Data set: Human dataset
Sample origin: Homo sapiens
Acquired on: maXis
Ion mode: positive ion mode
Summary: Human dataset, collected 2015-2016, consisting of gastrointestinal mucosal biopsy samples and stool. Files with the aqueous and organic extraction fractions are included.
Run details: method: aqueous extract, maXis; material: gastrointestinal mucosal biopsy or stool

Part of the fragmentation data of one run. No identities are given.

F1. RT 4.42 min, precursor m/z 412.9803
110.070 1.00
143.082 0.49
185.087 0.32
187.105 0.24
201.120 0.21
226.153 0.22
251.148 0.39
279.141 0.26
283.175 0.34
389.752 0.21

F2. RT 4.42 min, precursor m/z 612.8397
120.080 1.00
121.083 0.10
165.101 0.49
186.086 0.19
242.080 0.12
259.106 0.11
276.133 0.31
299.170 0.12
439.229 0.11
538.298 0.12

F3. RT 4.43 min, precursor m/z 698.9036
110.068 0.30
120.081 0.43
129.101 0.71
183.109 0.69
187.144 0.30
201.120 0.63
226.118 0.35
229.117 1.00
247.127 0.37
325.185 0.34

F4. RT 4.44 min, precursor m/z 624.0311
331.953 0.02
393.968 0.03
413.975 0.02
455.986 0.02
475.992 0.03
477.987 0.05
540.005 0.12
558.016 0.04
622.029 1.00
624.032 0.02

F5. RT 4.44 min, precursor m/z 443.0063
104.052 0.29
129.101 0.61
143.080 0.64
185.091 0.43
201.121 1.00
213.086 0.95
226.154 0.45
229.117 0.31
283.174 0.34
382.244 0.27

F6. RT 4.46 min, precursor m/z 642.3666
129.101 0.64
153.099 0.38
198.120 0.37
201.121 0.41
226.116 1.00
227.111 0.68
325.184 0.71
394.204 0.36
546.295 0.56
602.019 0.40

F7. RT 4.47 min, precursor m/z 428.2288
133.085 0.14
144.075 0.10
177.114 0.05
221.140 0.03
233.070 0.04
425.222 0.06
425.723 0.11
426.220 0.06
426.721 0.04
428.229 1.00

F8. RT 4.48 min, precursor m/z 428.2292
103.056 0.07
110.071 0.07
133.085 0.17
166.090 0.08
177.108 0.11
196.077 0.07
251.088 0.08
262.126 0.07
331.173 0.08
428.229 1.00

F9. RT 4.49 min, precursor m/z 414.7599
102.065 0.80
120.084 0.27
130.085 0.46
133.085 0.65
171.066 0.32
177.112 1.00
199.128 0.27
200.072 0.31
221.137 0.44
375.217 0.28

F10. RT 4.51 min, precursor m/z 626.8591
110.072 0.19
120.080 0.47
136.075 0.23
228.133 0.14
233.163 0.43
448.274 0.17
542.014 0.16
623.033 0.53
624.031 1.00
625.039 0.20

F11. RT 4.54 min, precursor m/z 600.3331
110.070 0.54
120.080 0.77
129.101 1.00
147.112 0.19
171.111 0.33
183.148 0.36
209.102 0.30
242.149 0.18
597.343 0.25
598.348 0.23

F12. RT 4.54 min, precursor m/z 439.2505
102.065 0.10
133.085 1.00
144.076 0.27
166.086 0.10
177.110 0.39
178.114 0.16
185.164 0.11
187.141 0.32
204.132 0.13
213.160 0.12

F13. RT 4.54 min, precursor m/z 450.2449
103.053 0.08
110.070 0.16
120.080 0.48
129.101 0.10
133.085 0.10
157.059 0.08
177.110 0.11
209.101 0.09
447.232 0.10
450.242 1.00

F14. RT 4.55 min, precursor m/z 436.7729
102.067 0.21
124.079 0.24
133.085 1.00
155.098 0.20
177.111 0.69
187.142 0.48
204.132 0.17
215.137 0.14
221.139 0.16
335.171 0.15

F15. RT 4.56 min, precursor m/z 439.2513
102.067 0.33
110.072 0.28
129.100 0.34
133.085 1.00
144.077 0.34
146.092 0.24
147.110 0.26
177.110 0.92
187.143 0.86
213.158 0.31

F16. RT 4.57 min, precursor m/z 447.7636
120.080 1.00
143.116 0.19
147.112 0.22
155.116 0.27
183.145 0.20
209.102 0.20
223.152 0.26
233.066 0.19
251.146 0.18
262.123 0.24

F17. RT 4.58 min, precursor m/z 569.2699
110.070 0.67
120.079 1.00
129.101 0.54
136.074 0.58
201.124 0.40
226.154 0.30
235.118 0.54
237.122 0.99
265.117 0.50
413.215 0.33

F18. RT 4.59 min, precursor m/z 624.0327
393.968 0.03
413.975 0.02
455.986 0.02
475.993 0.03
477.989 0.05
540.005 0.11
541.008 0.02
558.015 0.04
622.029 1.00
624.031 0.02

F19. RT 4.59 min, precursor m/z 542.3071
120.079 0.26
129.102 0.76
143.081 0.31
156.076 0.40
185.090 0.31
201.121 0.41
213.087 1.00
215.138 0.29
226.155 0.39
329.142 0.29

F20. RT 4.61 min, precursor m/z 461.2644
102.067 0.18
124.078 0.16
133.085 1.00
144.076 0.19
146.092 0.10
166.089 0.12
177.111 0.61
178.113 0.16
221.136 0.13
375.195 0.10

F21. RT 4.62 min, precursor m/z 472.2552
133.086 0.09
144.076 0.08
166.089 0.04
177.110 0.07
188.100 0.02
221.141 0.03
469.245 0.07
469.747 0.08
470.247 0.03
472.256 1.00

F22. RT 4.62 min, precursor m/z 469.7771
102.066 0.15
133.085 1.00
144.076 0.35
166.088 0.24
177.111 0.83
218.097 0.18
221.136 0.19
233.067 0.11
251.081 0.13
447.237 0.15

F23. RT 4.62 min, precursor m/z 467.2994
102.067 0.25
133.085 1.00
144.075 0.33
155.097 0.24
166.088 0.19
177.111 0.64
196.083 0.16
233.069 0.30
277.094 0.22
447.235 0.16

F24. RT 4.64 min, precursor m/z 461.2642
124.080 0.16
133.085 1.00
136.072 0.13
143.078 0.15
144.076 0.19
146.093 0.15
177.110 0.57
221.134 0.17
287.139 0.15
347.166 0.14

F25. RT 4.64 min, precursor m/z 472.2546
133.086 0.07
177.112 0.14
187.139 0.07
196.088 0.07
277.094 0.09
284.127 0.10
469.245 0.15
469.752 0.10
470.249 0.06
472.254 1.00

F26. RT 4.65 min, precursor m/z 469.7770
129.104 0.44
133.086 1.00
144.075 0.39
166.090 0.33
177.109 0.90
179.119 0.32
213.087 0.53
218.095 0.30
233.065 0.35
269.102 0.33

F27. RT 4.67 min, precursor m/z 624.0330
331.953 0.03
393.969 0.03
413.975 0.03
415.970 0.03
475.992 0.03
477.988 0.05
540.005 0.14
558.016 0.04
622.029 1.00
624.032 0.03

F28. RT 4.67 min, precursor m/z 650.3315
110.070 0.34
129.101 1.00
187.106 0.37
201.122 0.46
213.085 0.39
215.098 0.38
226.117 0.35
226.153 0.45
227.097 0.36
312.155 0.41

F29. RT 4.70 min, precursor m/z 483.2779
102.067 0.14
124.079 0.14
133.085 1.00
134.086 0.09
144.075 0.17
155.096 0.08
166.090 0.09
177.111 0.67
221.137 0.11
393.205 0.08

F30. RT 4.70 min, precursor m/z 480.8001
102.067 0.23
124.080 0.24
133.085 1.00
144.076 0.20
146.095 0.10
155.098 0.17
166.089 0.12
177.111 0.48
221.137 0.14
331.175 0.11

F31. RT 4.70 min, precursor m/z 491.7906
102.067 0.21
131.068 0.14
133.085 1.00
134.088 0.14
144.076 0.27
166.088 0.27
177.111 0.58
188.104 0.23
221.137 0.28
233.073 0.13

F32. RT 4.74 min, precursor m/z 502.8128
102.067 0.22
124.081 0.15
133.085 1.00
144.075 0.19
146.092 0.12
155.099 0.11
166.087 0.09
177.111 0.56
221.137 0.10
481.260 0.07

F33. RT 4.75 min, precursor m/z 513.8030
102.067 0.13
133.085 1.00
134.087 0.10
144.075 0.61
166.088 0.44
177.110 0.97
178.112 0.11
188.102 0.21
199.093 0.12
221.137 0.30

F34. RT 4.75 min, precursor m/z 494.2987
102.067 0.34
111.073 0.10
124.079 0.36
131.068 0.11
133.085 1.00
134.089 0.13
146.093 0.26
155.098 0.27
175.095 0.08
177.111 0.54

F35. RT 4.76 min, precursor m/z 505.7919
102.067 0.22
124.080 0.13
133.085 1.00
134.088 0.10
144.076 0.46
146.093 0.11
155.097 0.11
166.089 0.21
177.111 0.79
221.136 0.17

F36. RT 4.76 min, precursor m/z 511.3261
102.067 0.13
133.085 1.00
144.075 0.43
155.097 0.17
166.088 0.20
177.111 0.76
188.101 0.24
221.137 0.22
265.165 0.11
491.260 0.11

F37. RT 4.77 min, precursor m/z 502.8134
102.067 0.21
124.081 0.28
133.085 1.00
134.089 0.13
144.075 0.10
146.092 0.08
155.099 0.17
166.089 0.08
177.110 0.57
221.137 0.13

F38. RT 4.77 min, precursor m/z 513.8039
102.068 0.12
122.061 0.11
133.085 1.00
144.075 0.49
155.096 0.13
166.089 0.48
177.110 0.96
188.101 0.16
199.094 0.13
221.137 0.31

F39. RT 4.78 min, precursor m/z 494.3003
102.066 0.49
111.069 0.13
120.076 0.13
124.079 0.25
129.105 0.14
133.085 1.00
146.092 0.12
155.097 0.13
175.094 0.14
177.113 0.43

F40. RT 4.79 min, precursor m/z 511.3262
133.083 1.00
144.073 0.26
155.098 0.26
166.087 0.43
177.110 0.56
188.103 0.22
213.090 0.22
221.139 0.35
233.070 0.23
233.157 0.22

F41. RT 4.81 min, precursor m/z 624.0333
393.969 0.03
413.975 0.02
415.971 0.02
455.985 0.02
475.993 0.02
477.988 0.04
540.004 0.11
558.016 0.04
622.029 1.00
624.032 0.02

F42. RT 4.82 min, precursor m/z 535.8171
102.066 0.12
124.080 0.12
133.085 1.00
134.088 0.08
144.076 0.60
166.089 0.27
177.111 0.73
188.101 0.09
221.137 0.28
265.163 0.08

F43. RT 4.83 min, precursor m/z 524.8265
102.066 0.35
124.080 0.16
133.085 1.00
134.087 0.09
144.075 0.24
146.093 0.13
155.098 0.15
166.087 0.16
177.111 0.64
221.138 0.18

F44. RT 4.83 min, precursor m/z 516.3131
102.067 0.42
124.079 0.25
131.069 0.05
133.085 1.00
134.088 0.10
146.092 0.18
155.100 0.12
175.095 0.07
177.110 0.37
233.162 0.05

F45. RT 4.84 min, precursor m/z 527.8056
102.067 0.18
124.079 0.14
131.070 0.09
133.085 1.00
144.076 0.34
155.098 0.17
166.088 0.13
177.111 0.75
178.114 0.08
221.138 0.16

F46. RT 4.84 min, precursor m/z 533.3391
102.066 0.19
124.080 0.10
133.085 1.00
144.076 0.43
146.092 0.18
155.097 0.21
166.088 0.26
177.111 0.70
188.101 0.11
221.138 0.20

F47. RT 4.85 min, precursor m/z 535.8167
102.066 0.18
129.102 0.18
133.085 1.00
144.075 0.57
166.087 0.31
177.111 0.68
188.103 0.20
277.093 0.13
287.147 0.14
375.192 0.15

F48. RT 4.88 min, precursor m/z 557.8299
102.065 0.13
124.081 0.14
133.085 1.00
134.089 0.12
144.076 0.63
166.089 0.46
177.111 0.76
188.102 0.19
210.116 0.09
221.137 0.23

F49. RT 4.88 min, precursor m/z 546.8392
102.066 0.15
124.079 0.16
133.085 1.00
144.075 0.20
146.092 0.12
155.097 0.22
166.089 0.11
177.111 0.67
178.113 0.08
221.137 0.14

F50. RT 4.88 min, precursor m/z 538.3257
102.067 0.47
124.080 0.31
131.070 0.05
133.085 1.00
134.088 0.05
146.093 0.17
155.098 0.17
177.111 0.45
221.135 0.06
265.164 0.05

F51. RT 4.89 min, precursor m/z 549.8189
102.067 0.10
124.081 0.12
133.085 1.00
134.087 0.08
144.075 0.40
155.098 0.07
166.089 0.16
177.111 0.79
188.102 0.08
221.137 0.20

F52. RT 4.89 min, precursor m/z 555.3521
102.067 0.10
124.079 0.19
133.085 1.00
144.076 0.39
146.093 0.11
155.098 0.10
166.088 0.23
177.111 0.79
188.101 0.12
221.136 0.19

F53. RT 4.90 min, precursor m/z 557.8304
102.067 0.12
133.085 1.00
134.087 0.13
144.075 0.52
166.088 0.38
175.093 0.10
177.111 0.69
178.114 0.10
199.124 0.09
221.136 0.17

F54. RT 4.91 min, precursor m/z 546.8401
102.066 0.21
124.080 0.20
133.085 1.00
144.076 0.23
146.092 0.11
155.098 0.18
166.089 0.10
177.111 0.64
221.136 0.13
265.163 0.09

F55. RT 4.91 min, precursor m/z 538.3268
102.066 0.39
124.079 0.38
129.101 0.11
131.068 0.09
133.085 1.00
146.094 0.18
155.098 0.13
164.107 0.08
168.106 0.13
177.110 0.47

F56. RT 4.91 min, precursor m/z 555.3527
102.065 0.20
120.077 0.10
124.079 0.15
133.084 1.00
144.075 0.18
155.098 0.15
166.088 0.20
177.111 0.45
201.121 0.10
221.139 0.10

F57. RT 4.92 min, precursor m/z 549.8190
124.080 0.12
133.086 1.00
134.088 0.14
144.075 0.37
155.095 0.10
166.088 0.19
175.093 0.08
177.111 0.54
221.139 0.09
479.245 0.11

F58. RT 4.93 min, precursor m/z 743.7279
129.100 0.43
131.080 0.33
159.079 0.33
159.085 0.37
186.121 0.23
359.189 0.33
430.228 0.29
602.322 0.25
659.345 1.00
660.347 0.29

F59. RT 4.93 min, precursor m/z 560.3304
102.067 0.27
120.080 0.06
124.079 0.17
133.085 1.00
134.090 0.07
146.092 0.18
155.098 0.23
168.106 0.07
177.111 0.43
221.137 0.12

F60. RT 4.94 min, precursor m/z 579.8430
124.079 0.14
131.069 0.09
133.085 1.00
144.076 0.62
155.099 0.12
166.088 0.52
177.111 0.97
178.114 0.10
188.101 0.29
221.137 0.34

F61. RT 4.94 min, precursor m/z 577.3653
102.066 0.11
124.079 0.16
133.085 1.00
144.075 0.51
155.097 0.15
166.089 0.31
177.111 0.81
188.102 0.17
199.123 0.08
221.137 0.30

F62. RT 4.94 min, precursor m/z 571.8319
102.067 0.14
124.079 0.16
133.085 1.00
134.088 0.08
144.076 0.51
155.098 0.10
166.089 0.19
177.111 0.70
178.114 0.09
221.137 0.20

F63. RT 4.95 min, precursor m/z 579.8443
102.067 0.07
124.079 0.06
133.085 1.00
144.076 0.39
155.098 0.08
166.088 0.27
177.111 0.70
178.114 0.06
188.102 0.13
221.137 0.19

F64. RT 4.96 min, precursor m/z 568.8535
102.067 0.19
124.079 0.14
133.085 1.00
134.088 0.07
144.076 0.22
146.092 0.08
155.098 0.14
166.089 0.08
177.111 0.61
221.137 0.17

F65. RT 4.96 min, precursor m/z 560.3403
102.067 0.29
110.071 0.07
120.079 0.07
124.080 0.33
129.100 0.06
133.085 1.00
134.089 0.06
146.093 0.17
155.097 0.14
177.112 0.36

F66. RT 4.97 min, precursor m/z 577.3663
102.067 0.22
133.085 1.00
144.075 0.59
146.092 0.11
155.098 0.12
166.087 0.26
177.110 0.75
188.100 0.20
210.114 0.11
221.136 0.28

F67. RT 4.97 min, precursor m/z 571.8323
102.068 0.11
124.079 0.11
131.070 0.08
133.085 1.00
134.088 0.09
144.075 0.31
166.089 0.23
177.111 0.56
178.115 0.08
221.137 0.18

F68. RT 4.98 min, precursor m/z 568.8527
102.065 0.19
124.081 0.23
129.103 0.15
133.085 1.00
134.086 0.15
144.075 0.24
155.099 0.16
166.086 0.18
177.111 0.68
221.135 0.16

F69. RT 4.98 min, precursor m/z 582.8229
102.066 0.43
124.080 0.38
129.101 0.19
133.085 0.93
134.086 0.13
144.076 0.19
155.099 0.39
166.089 0.14
177.110 0.65
582.822 1.00

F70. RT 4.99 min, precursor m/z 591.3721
102.067 0.19
124.079 0.19
133.085 1.00
144.076 0.23
146.092 0.10
155.097 0.21
166.088 0.16
175.095 0.10
177.111 0.80
221.137 0.19

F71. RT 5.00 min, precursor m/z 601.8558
102.067 0.10
124.079 0.11
133.085 1.00
144.076 0.56
166.089 0.44
177.111 0.80
178.115 0.10
188.102 0.18
210.116 0.11
221.137 0.30

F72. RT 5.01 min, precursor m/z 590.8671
102.066 0.18
124.080 0.18
131.070 0.06
133.085 1.00
144.075 0.19
146.093 0.10
155.097 0.18
166.089 0.09
177.111 0.57
221.138 0.13

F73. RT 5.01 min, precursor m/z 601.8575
124.079 0.10
133.085 1.00
134.089 0.10
144.076 0.54
155.098 0.12
166.088 0.41
177.111 0.66
188.102 0.19
210.115 0.08
221.137 0.22

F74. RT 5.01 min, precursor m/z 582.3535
102.067 0.41
117.092 0.06
124.080 0.26
131.070 0.06
133.085 1.00
134.086 0.08
146.092 0.19
155.097 0.22
177.111 0.53
221.137 0.09

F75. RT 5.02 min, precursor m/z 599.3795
102.067 0.12
124.080 0.17
133.085 1.00
144.076 0.43
155.098 0.17
166.089 0.25
175.096 0.08
177.111 0.71
188.102 0.17
221.136 0.21

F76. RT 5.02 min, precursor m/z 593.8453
102.067 0.19
124.079 0.09
133.085 1.00
134.088 0.13
144.075 0.56
155.095 0.09
166.088 0.37
177.111 0.79
188.102 0.12
221.136 0.25

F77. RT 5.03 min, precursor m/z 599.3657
102.065 0.19
131.067 0.11
133.082 1.00
134.086 0.11
144.072 0.61
166.085 0.38
177.107 0.72
188.097 0.16
210.112 0.12
221.133 0.19

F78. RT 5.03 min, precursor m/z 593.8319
102.065 0.18
133.082 1.00
134.087 0.13
144.072 0.39
155.094 0.17
177.107 0.76
199.088 0.12
221.134 0.13
226.153 0.15
287.144 0.13

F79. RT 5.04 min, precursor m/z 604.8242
102.064 0.25
111.070 0.07
124.077 0.27
133.082 1.00
144.073 0.11
146.089 0.14
155.095 0.20
177.107 0.50
221.133 0.09
604.823 0.55

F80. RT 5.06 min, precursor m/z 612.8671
102.064 0.19
124.077 0.13
133.082 1.00
144.073 0.18
146.090 0.09
155.095 0.13
166.085 0.11
175.092 0.06
177.108 0.52
221.132 0.12

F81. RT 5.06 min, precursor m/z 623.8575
133.082 0.22
144.073 0.12
166.085 0.10
177.107 0.18
221.132 0.05
475.983 0.04
477.977 0.06
539.994 0.14
558.001 0.05
622.016 1.00

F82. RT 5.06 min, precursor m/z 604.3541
102.064 0.30
111.070 0.06
124.076 0.30
133.082 1.00
134.085 0.08
146.089 0.17
155.094 0.20
175.090 0.06
177.107 0.44
178.108 0.05

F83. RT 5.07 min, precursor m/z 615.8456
102.065 0.11
124.076 0.12
133.082 1.00
134.084 0.09
144.072 0.38
155.094 0.15
166.085 0.25
177.107 0.69
188.097 0.11
221.132 0.22

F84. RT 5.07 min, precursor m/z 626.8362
133.082 0.18
144.072 0.12
166.086 0.08
177.107 0.12
188.098 0.04
221.131 0.05
623.326 0.02
623.828 0.03
624.019 0.06
626.836 1.00

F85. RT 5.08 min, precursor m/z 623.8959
133.091 0.05
177.118 0.04
393.987 0.03
456.004 0.03
476.011 0.03
478.008 0.04
540.027 0.11
541.029 0.02
558.037 0.04
622.054 1.00

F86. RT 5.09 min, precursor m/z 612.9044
102.071 0.25
124.085 0.15
129.106 0.12
133.090 1.00
144.079 0.19
146.099 0.14
155.102 0.17
166.097 0.22
177.119 0.54
221.146 0.27

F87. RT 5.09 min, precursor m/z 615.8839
122.068 0.12
129.105 0.18
133.090 1.00
144.081 0.40
166.095 0.20
177.118 0.65
178.123 0.13
213.092 0.13
221.144 0.21
611.347 0.12

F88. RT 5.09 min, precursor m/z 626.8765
102.071 0.36
124.085 0.31
129.106 0.08
133.091 1.00
146.099 0.20
155.105 0.28
177.119 0.51
221.147 0.12
624.056 0.11
626.874 0.24

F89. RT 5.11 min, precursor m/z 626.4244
102.074 0.34
124.088 0.23
131.078 0.07
133.095 1.00
146.103 0.16
155.108 0.19
177.124 0.40
221.153 0.06
623.076 0.20
624.077 0.06

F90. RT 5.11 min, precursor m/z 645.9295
102.074 0.10
133.094 1.00
144.086 0.56
155.109 0.09
166.101 0.33
177.123 0.72
178.127 0.09
188.115 0.28
210.130 0.09
221.153 0.21

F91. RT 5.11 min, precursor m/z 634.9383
102.074 0.15
124.088 0.14
133.095 1.00
144.086 0.22
146.103 0.08
155.109 0.13
166.100 0.10
175.107 0.07
177.123 0.63
221.152 0.24

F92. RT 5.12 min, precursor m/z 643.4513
102.074 0.10
124.089 0.11
133.094 1.00
144.086 0.36
155.108 0.14
166.100 0.24
177.124 0.73
188.115 0.19
199.137 0.08
221.153 0.26

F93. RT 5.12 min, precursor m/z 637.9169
102.075 0.11
124.089 0.10
133.095 1.00
134.098 0.11
144.086 0.41
155.109 0.18
166.100 0.23
177.124 0.68
188.116 0.14
221.153 0.17

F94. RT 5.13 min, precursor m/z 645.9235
102.073 0.23
124.088 0.14
129.109 0.14
133.093 1.00
144.085 0.37
155.107 0.15
166.099 0.30
177.122 0.73
188.114 0.18
221.151 0.23

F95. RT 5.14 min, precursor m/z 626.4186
102.072 0.31
120.087 0.11
124.087 0.23
129.111 0.13
133.093 0.78
146.101 0.14
155.108 0.14
177.122 0.36
623.072 1.00
624.071 0.35

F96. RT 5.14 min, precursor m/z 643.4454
102.074 0.19
120.088 0.22
124.087 0.17
133.092 1.00
144.084 0.68
166.099 0.33
177.125 0.39
188.111 0.19
221.151 0.18
226.168 0.18

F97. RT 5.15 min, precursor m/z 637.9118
102.071 0.24
110.075 0.40
120.088 0.29
129.110 0.24
133.093 1.00
141.112 0.29
144.087 0.45
177.122 0.54
201.138 0.22
210.125 0.24

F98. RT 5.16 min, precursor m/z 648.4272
102.072 0.29
111.078 0.05
124.086 0.21
133.092 1.00
134.096 0.05
146.100 0.13
155.106 0.16
175.104 0.05
177.120 0.46
221.149 0.06

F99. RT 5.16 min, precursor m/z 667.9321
102.072 0.11
124.086 0.09
133.092 1.00
144.083 0.62
166.097 0.40
177.120 0.96
178.123 0.09
188.111 0.25
210.125 0.16
221.149 0.24

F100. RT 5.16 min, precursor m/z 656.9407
102.072 0.15
124.086 0.13
133.092 1.00
144.083 0.20
146.100 0.08
155.106 0.18
166.097 0.11
177.120 0.62
188.111 0.08
221.149 0.19

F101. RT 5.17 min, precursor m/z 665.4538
102.072 0.20
124.086 0.09
133.092 1.00
144.084 0.44
155.106 0.14
166.097 0.27
177.120 0.69
188.112 0.21
210.127 0.07
221.148 0.23

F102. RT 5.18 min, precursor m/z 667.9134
102.069 0.24
124.083 0.26
133.088 1.00
144.079 0.29
146.096 0.17
155.101 0.32
166.093 0.20
175.099 0.14
177.115 0.83
221.144 0.14

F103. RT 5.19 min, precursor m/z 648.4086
102.069 0.31
120.083 0.16
124.082 0.41
129.104 0.29
131.077 0.14
133.088 1.00
146.095 0.24
155.102 0.27
177.116 0.60
199.117 0.13

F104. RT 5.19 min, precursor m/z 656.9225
110.072 0.34
133.088 1.00
171.113 0.24
175.120 0.24
177.114 0.73
187.074 0.27
209.105 0.23
212.107 0.33
221.145 0.23
286.146 0.26

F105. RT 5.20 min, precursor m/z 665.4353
102.068 0.41
110.073 0.26
115.080 0.24
133.088 1.00
136.076 0.25
144.079 0.21
155.101 0.45
168.111 0.29
177.115 0.31
622.044 0.40

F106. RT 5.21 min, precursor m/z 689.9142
102.068 0.09
124.080 0.09
133.086 1.00
144.077 0.52
166.090 0.57
177.112 0.79
188.103 0.28
210.117 0.14
221.138 0.28
265.164 0.09

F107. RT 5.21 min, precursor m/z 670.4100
102.068 0.36
124.080 0.35
131.070 0.10
133.086 1.00
134.089 0.08
146.093 0.21
155.098 0.29
177.112 0.56
178.114 0.07
221.140 0.11

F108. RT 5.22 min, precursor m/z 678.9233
102.067 0.17
124.081 0.12
133.086 1.00
144.076 0.29
146.094 0.10
155.098 0.16
166.090 0.13
175.095 0.08
177.112 0.65
221.138 0.17

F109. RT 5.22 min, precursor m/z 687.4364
102.068 0.11
133.085 1.00
144.077 0.42
155.100 0.13
166.089 0.31
177.112 0.78
188.102 0.21
199.124 0.11
210.116 0.13
221.139 0.29

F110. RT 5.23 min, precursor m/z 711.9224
133.085 1.00
144.076 0.56
155.098 0.11
166.090 0.43
177.111 0.77
188.102 0.29
210.115 0.14
221.137 0.25
232.128 0.09
265.164 0.11

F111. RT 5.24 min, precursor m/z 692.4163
102.067 0.27
124.079 0.27
133.085 1.00
146.093 0.21
155.098 0.20
168.106 0.08
175.095 0.08
177.111 0.51
199.123 0.08
221.137 0.09

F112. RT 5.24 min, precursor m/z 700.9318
102.066 0.16
124.080 0.13
133.085 1.00
144.076 0.27
155.097 0.23
166.089 0.18
177.111 0.73
188.102 0.10
199.124 0.09
221.137 0.22

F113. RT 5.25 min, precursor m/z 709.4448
102.066 0.12
124.080 0.11
133.085 1.00
144.075 0.44
155.098 0.13
166.089 0.38
177.111 0.71
188.102 0.20
210.115 0.09
221.138 0.25

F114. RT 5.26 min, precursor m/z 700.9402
102.067 0.14
124.080 0.20
133.087 1.00
144.077 0.25
155.100 0.20
166.090 0.12
177.113 0.66
188.104 0.10
199.126 0.13
221.139 0.24

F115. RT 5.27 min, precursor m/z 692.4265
102.068 0.34
124.080 0.28
129.099 0.11
133.086 1.00
136.076 0.13
146.095 0.14
155.100 0.28
177.113 0.53
199.122 0.16
221.140 0.12

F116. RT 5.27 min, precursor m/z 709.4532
102.068 0.14
129.102 0.16
133.087 1.00
144.077 0.46
155.099 0.19
166.090 0.42
175.097 0.13
177.113 0.83
210.117 0.23
221.139 0.20

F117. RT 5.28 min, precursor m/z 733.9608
133.090 1.00
144.081 0.57
155.102 0.09
166.094 0.38
177.117 0.75
178.120 0.07
188.108 0.20
210.122 0.15
221.145 0.24
265.173 0.07

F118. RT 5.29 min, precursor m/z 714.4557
102.070 0.29
124.084 0.27
129.105 0.52
133.089 1.00
146.097 0.17
155.103 0.25
177.117 0.51
187.149 0.19
221.144 0.14
260.114 0.24
